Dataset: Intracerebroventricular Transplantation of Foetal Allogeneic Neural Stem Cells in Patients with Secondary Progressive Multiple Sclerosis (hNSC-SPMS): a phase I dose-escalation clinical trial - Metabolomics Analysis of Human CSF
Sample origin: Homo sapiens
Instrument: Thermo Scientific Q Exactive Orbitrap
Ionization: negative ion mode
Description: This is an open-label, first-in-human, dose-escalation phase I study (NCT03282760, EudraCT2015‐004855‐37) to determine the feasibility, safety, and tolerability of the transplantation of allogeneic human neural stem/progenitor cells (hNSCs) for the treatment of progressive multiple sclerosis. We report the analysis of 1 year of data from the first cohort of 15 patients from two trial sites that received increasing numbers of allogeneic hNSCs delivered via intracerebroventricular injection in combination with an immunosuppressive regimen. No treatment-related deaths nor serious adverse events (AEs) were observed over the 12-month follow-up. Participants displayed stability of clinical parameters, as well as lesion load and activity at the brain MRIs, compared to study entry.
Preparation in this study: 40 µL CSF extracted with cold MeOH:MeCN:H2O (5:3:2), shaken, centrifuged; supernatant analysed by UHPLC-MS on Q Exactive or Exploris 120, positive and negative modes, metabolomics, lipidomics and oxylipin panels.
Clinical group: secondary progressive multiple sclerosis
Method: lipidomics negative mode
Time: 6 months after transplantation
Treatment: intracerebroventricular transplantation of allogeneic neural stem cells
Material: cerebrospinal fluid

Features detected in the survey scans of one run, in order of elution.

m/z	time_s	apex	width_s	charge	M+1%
154.933	230	9.2e3	14	-	-
265.947	230	8.4e3	5	-	-
257.176	230	8.1e3	4	-	-
845.637	230	1.4e4	16	-	-
365.219	230	8.4e3	10	-	-
279.164	230	8.4e3	10	-	-
306.201	230	8.0e3	2	-	-
715.611	231	1.0e5	16	1	60
788.674	231	1.2e4	18	-	-
375.043	231	1.0e4	15	-	-
906.662	231	1.1e4	11	-	-
155.070	231	7.6e3	4	-	-
279.040	231	7.6e3	4	-	-
371.157	231	7.0e3	7	-	-
205.098	231	6.8e3	3	-	-
762.395	232	6.8e3	3	-	-
848.667	232	1.9e4	17	-	-
341.208	232	7.3e3	7	-	-
312.173	232	1.9e4	69	-	-
691.566	232	1.3e4	11	-	-
145.086	232	9.6e3	31	-	-
357.014	232	9.0e3	5	-	-
142.086	232	8.7e3	7	-	-
478.217	232	8.5e3	9	-	-
128.034	232	6.8e3	4	-	-
202.144	232	6.2e3	3	-	-
198.124	233	8.2e3	18	-	-
134.046	233	7.7e3	3	-	-
259.122	233	7.3e3	3	-	-
392.075	233	7.1e3	4	-	-
849.669	233	1.2e4	15	-	-
229.119	233	7.5e3	4	-	-
239.159	234	8.4e3	8	-	-
302.197	234	7.3e3	3	-	-
231.090	234	8.9e3	7	-	-
233.155	234	8.9e3	18	-	-
318.994	234	8.6e3	9	-	-
208.098	234	8.5e3	3	-	-
182.093	234	8.3e3	3	-	-
485.004	234	8.2e3	7	-	-
502.209	235	8.5e3	6	-	-
468.289	235	8.2e3	14	-	-
497.168	235	8.0e3	5	-	-
180.077	235	7.9e3	5	-	-
267.136	235	7.2e3	5	-	-
204.124	235	6.9e3	6	-	-
147.055	235	6.8e3	4	-	-
821.648	235	1.8e4	17	1	84
194.118	235	9.0e3	16	-	-
270.252	235	8.3e3	8	-	-
702.337	235	7.4e3	6	-	-
596.122	235	7.1e3	5	-	-
159.102	236	1.0e4	33	-	-
551.033	236	9.0e3	7	-	-
240.161	236	8.3e3	6	-	-
448.065	236	8.1e3	7	-	-
190.985	236	6.6e3	5	-	-
647.130	236	1.1e4	25	-	-
823.647	237	1.1e4	13	-	-
929.768	237	8.1e3	4	-	-
773.635	237	2.1e4	20	1	65
205.090	237	1.8e4	50	-	-
196.109	237	8.8e3	5	-	-
199.097	237	8.4e3	19	-	-
182.118	237	8.2e3	2	-	-
473.219	237	6.9e3	4	-	-
567.007	238	1.1e4	11	-	-
126.055	238	1.1e4	54	-	-
199.108	238	1.1e4	41	-	-
187.108	238	9.9e3	28	-	-
188.082	238	9.8e3	9	-	-
205.159	238	9.5e3	15	-	-
177.967	238	8.8e3	2	-	-
155.070	238	8.0e3	4	-	-
265.156	238	1.2e4	3	-	-
272.151	238	9.5e3	23	-	-
200.173	238	8.6e3	6	-	-
175.087	238	8.4e3	14	-	-
300.045	238	8.3e3	3	-	-
282.252	238	8.1e3	4	-	-
859.708	238	2.2e4	20	-	-
289.033	238	8.1e3	11	-	-
201.113	239	9.4e3	11	-	-
574.110	239	7.3e3	3	-	-
171.077	239	1.1e4	63	-	-
196.097	239	1.1e4	33	-	-
455.203	239	8.7e3	3	-	-
673.099	239	8.3e3	8	-	-
245.151	239	8.1e3	2	-	-
156.980	239	7.2e3	3	-	-
860.710	240	1.4e4	24	-	-
188.092	240	8.9e3	14	-	-
179.056	240	7.5e3	4	-	-
184.134	241	9.8e3	7	-	-
223.120	241	8.7e3	6	-	-
680.551	241	7.2e3	7	-	-
191.093	241	6.7e3	3	-	-
534.355	241	1.2e4	43	-	-
454.209	241	7.3e3	3	-	-
340.204	242	1.1e4	50	-	-
